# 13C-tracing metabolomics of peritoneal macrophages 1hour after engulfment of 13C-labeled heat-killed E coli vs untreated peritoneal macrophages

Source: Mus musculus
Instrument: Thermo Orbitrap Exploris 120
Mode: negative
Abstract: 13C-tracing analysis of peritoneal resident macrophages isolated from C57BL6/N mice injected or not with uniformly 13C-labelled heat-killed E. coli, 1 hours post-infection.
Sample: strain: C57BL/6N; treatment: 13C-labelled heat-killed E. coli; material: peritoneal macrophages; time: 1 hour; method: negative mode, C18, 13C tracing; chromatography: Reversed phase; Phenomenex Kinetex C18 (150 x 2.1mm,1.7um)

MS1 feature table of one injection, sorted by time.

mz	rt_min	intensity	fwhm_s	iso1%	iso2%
808.807	0.67	1.2e5	2	-	-
946.720	0.67	1.1e5	4	-	-
227.101	0.67	1.0e5	3	-	-
678.883	0.67	9.9e4	2	-	-
604.867	0.67	7.2e5	5	-	-
542.929	0.67	6.5e5	3	-	-
182.013	0.67	5.0e5	5	-	-
776.803	0.67	4.1e5	4	-	-
800.764	0.67	3.9e5	5	-	-
346.019	0.67	3.7e5	3	30	-
490.915	0.67	3.4e5	4	-	-
466.954	0.67	3.1e5	2	-	-
768.873	0.67	3.1e5	3	-	-
524.880	0.67	3.0e5	3	-	-
882.767	0.67	3.0e5	4	-	-
258.942	0.67	2.7e5	5	-	-
548.957	0.67	2.6e5	2	-	-
488.920	0.67	2.6e5	3	-	-
519.908	0.67	2.5e5	3	-	-
560.909	0.67	2.3e5	2	-	-
656.823	0.67	2.2e5	3	-	-
158.939	0.67	2.2e5	3	-	-
446.910	0.67	2.1e5	4	-	-
528.932	0.67	2.0e5	2	-	-
552.893	0.67	2.0e5	3	-	-
429.889	0.67	1.8e5	3	-	-
696.815	0.67	1.8e5	3	-	-
534.941	0.67	1.7e5	2	-	-
598.870	0.67	1.7e5	2	-	-
521.924	0.67	1.7e5	2	-	-
278.987	0.67	1.7e5	3	-	-
324.914	0.67	1.6e5	5	-	-
487.931	0.67	1.6e5	2	-	-
820.828	0.67	1.6e5	2	-	-
858.805	0.67	1.5e5	3	-	-
442.993	0.67	1.5e5	2	-	-
320.997	0.67	1.4e5	3	-	-
196.983	0.67	1.3e5	5	-	-
638.890	0.67	1.3e5	2	-	-
625.872	0.67	1.2e5	2	-	-
